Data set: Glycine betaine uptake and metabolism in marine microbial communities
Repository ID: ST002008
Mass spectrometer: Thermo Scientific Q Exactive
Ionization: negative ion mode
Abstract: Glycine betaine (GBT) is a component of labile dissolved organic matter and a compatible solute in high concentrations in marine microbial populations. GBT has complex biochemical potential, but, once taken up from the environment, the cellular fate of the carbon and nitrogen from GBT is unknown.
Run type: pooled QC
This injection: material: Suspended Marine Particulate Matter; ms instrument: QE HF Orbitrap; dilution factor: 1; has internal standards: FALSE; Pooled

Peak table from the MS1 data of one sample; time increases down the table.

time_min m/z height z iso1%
2.05 141.000 1.8e5 - -
2.06 231.974 5.1e5 - -
2.06 215.074 4.3e5 - -
2.06 177.091 2.1e5 - -
2.06 155.107 1.5e5 - -
2.10 61.114 7.8e5 - -
2.10 60.870 7.3e5 - -
2.10 159.102 5.7e5 - -
2.10 201.149 1.2e5 - -
2.10 167.057 1.2e5 - -
2.11 165.040 6.4e5 - -
2.11 112.984 4.0e5 - -
2.11 227.128 2.3e5 - -
2.13 213.963 9.4e5 - -
2.13 201.113 1.7e5 - -
2.13 211.073 1.7e5 - -
2.14 150.066 9.6e5 - -
2.14 110.035 9.0e5 - -
2.14 138.066 8.9e5 - -
2.14 65.997 8.8e5 - -
2.14 177.077 7.3e5 - -
2.14 162.066 6.9e5 - -
2.14 67.029 6.9e5 - -
2.14 134.071 6.7e5 - -
2.14 162.078 6.5e5 - -
2.14 108.019 6.4e5 - -
2.14 97.039 6.1e5 - -
2.14 108.055 5.9e5 - -
2.14 96.055 5.4e5 - -
2.14 161.082 5.4e5 - -
2.14 146.071 5.3e5 - -
2.14 149.046 5.0e5 - -
2.14 93.008 5.0e5 - -
2.14 189.077 4.9e5 - -
2.14 135.067 4.9e5 - -
2.14 187.062 4.3e5 - -
2.14 213.088 4.1e5 - -
2.14 121.040 4.1e5 - -
2.14 160.051 4.1e5 - -
2.14 160.062 4.0e5 - -
2.14 202.073 3.9e5 - -
2.14 174.078 3.8e5 - -
2.14 123.066 3.6e5 - -
2.14 74.023 3.5e5 - -
2.14 158.046 3.3e5 - -
2.14 210.078 3.3e5 - -
2.14 200.094 3.2e5 - -
2.14 225.089 3.2e5 - -
2.14 173.046 3.0e5 - -
2.14 96.008 2.9e5 - -
2.14 191.093 2.7e5 - -
2.14 148.062 2.5e5 - -
2.14 146.035 2.5e5 - -
2.14 135.055 2.3e5 - -
2.14 79.029 2.2e5 - -
2.14 239.106 2.1e5 - -
2.14 125.034 2.0e5 - -
2.14 224.093 1.7e5 - -
2.14 187.097 1.7e5 - -
2.14 169.051 1.5e5 - -
2.16 185.027 2.3e5 - -
2.16 351.218 2.0e5 - -
2.16 123.901 1.4e5 - -
2.17 227.957 2.1e5 - -
2.19 215.165 2.4e5 - -
2.19 115.039 1.5e5 - -
2.20 122.035 3.2e5 - -
2.20 100.003 1.6e5 - -
2.22 199.006 3.2e5 - -
2.22 168.102 1.7e5 - -
2.24 137.035 1.1e5 - -
2.25 201.022 2.3e5 - -
2.25 112.936 1.9e5 - -
2.25 95.979 1.6e5 - -
2.27 137.023 2.6e5 - -
2.27 185.118 2.6e5 - -
2.27 200.002 2.3e5 - -
2.28 180.033 3.3e5 - -
2.28 227.201 1.7e5 - -
2.30 179.034 2.5e5 - -
2.30 183.102 1.4e5 - -
2.31 201.149 3.9e5 - -
2.31 165.978 3.8e5 - -
2.31 171.011 3.3e5 - -
2.31 187.097 1.4e5 - -
2.34 61.017 5.3e5 - -
2.34 175.097 2.9e5 - -
2.34 193.050 2.3e5 - -
2.36 242.176 5.3e5 - -
2.36 245.139 2.3e5 - -
2.36 163.075 1.4e5 - -
2.36 162.959 1.3e5 - -
2.36 87.019 1.1e5 - -
2.37 383.096 2.1e5 - -
2.40 171.102 7.1e5 - -
2.40 139.006 3.5e5 - -
2.40 138.019 3.1e5 - -
2.40 149.060 2.9e5 - -
2.40 154.086 2.0e5 - -
2.42 68.013 6.7e5 - -
